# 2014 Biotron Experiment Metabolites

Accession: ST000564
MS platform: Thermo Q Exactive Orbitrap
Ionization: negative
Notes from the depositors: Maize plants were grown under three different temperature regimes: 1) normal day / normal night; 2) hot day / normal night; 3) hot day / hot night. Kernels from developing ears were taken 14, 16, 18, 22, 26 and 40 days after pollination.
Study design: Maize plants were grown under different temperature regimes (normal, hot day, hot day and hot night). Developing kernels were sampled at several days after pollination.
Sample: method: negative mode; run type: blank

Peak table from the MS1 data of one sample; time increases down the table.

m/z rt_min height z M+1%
140.0109 0.07 1.8e5 - -
148.0151 0.07 1.7e5 - -
109.0405 0.07 1.5e5 - -
95.0246 0.07 1.4e5 - -
115.0143 0.07 1.2e5 - -
125.0355 0.07 3.8e4 - -
312.8591 0.08 1.3e5 - -
256.9205 0.08 6.1e4 - -
148.9426 0.08 5.7e4 - -
387.8414 0.08 5.5e4 - -
100.9531 0.08 4.3e4 - -
340.8534 0.09 1.9e5 - -
182.9334 0.09 1.8e5 - -
544.7626 0.09 1.8e5 - -
475.7790 0.09 1.8e5 - -
147.9391 0.09 1.7e5 - -
142.9420 0.09 1.5e5 - -
486.7665 0.09 1.4e5 - -
304.8666 0.09 1.4e5 - -
114.0196 0.09 1.3e5 - -
373.8511 0.09 1.3e5 1 31
125.0243 0.09 1.2e5 - -
618.7634 0.09 1.1e5 - -
138.9439 0.09 9.7e4 - -
402.8502 0.09 8.7e4 - -
127.0400 0.09 8.4e4 - -
179.9364 0.09 8.1e4 - -
456.7925 0.09 8.0e4 - -
292.8686 0.09 7.8e4 - -
486.7849 0.09 7.5e4 - -
383.8408 0.09 7.3e4 - -
252.8296 0.09 7.1e4 - -
102.9333 0.09 6.0e4 - -
239.9002 0.09 5.9e4 - -
188.9242 0.09 5.7e4 - -
257.9193 0.09 5.4e4 - -
403.8485 0.09 5.4e4 - -
358.8461 0.09 4.7e4 - -
129.0557 0.09 3.9e4 - -
103.9199 0.09 2.3e4 - -
